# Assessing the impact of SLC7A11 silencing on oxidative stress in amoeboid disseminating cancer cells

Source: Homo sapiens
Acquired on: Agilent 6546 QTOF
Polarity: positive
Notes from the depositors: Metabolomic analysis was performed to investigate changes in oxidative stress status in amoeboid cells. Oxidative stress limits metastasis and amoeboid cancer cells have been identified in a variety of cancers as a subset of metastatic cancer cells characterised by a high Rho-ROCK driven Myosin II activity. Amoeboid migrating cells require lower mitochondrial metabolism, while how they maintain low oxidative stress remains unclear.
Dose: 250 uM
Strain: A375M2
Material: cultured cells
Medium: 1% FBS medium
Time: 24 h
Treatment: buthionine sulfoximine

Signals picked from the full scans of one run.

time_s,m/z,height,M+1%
12,553.433,2.4e5,-
14,576.462,2.4e5,34
14,515.409,1.5e5,34
14,604.493,1.1e5,39
14,352.337,4.8e4,29
18,198.939,5.8e4,14
19,339.371,3.9e4,27
22,160.180,8.0e4,11
22,143.153,3.8e4,-
23,126.127,1.3e5,10
25,298.869,3.6e4,-
30,236.899,4.0e4,-
33,214.917,1.9e5,-
40,398.873,3.5e4,-
44,376.892,9.2e4,4
45,552.854,7.1e4,6
49,176.970,3.3e5,2
49,352.933,5.5e4,-
49,374.913,4.3e4,-
54,566.843,7.8e4,6
54,140.949,4.7e4,-
55,158.960,3.1e5,-
55,374.907,4.4e4,-
56,198.952,1.3e5,-
59,374.914,4.4e4,-
68,374.903,4.6e4,-
69,390.880,1.4e5,-
74,121.050,5.3e4,-
93,220.934,3.7e4,-
94,412.861,3.9e4,-
117,118.920,9.3e4,-
119,196.907,1.4e5,-
130,218.939,3.9e4,-
135,236.899,4.2e4,-
141,102.925,3.9e4,-
163,146.165,7.2e4,9
165,198.940,1.4e5,-
166,180.929,1.0e5,14
166,239.966,6.9e4,20
166,102.942,4.6e4,-
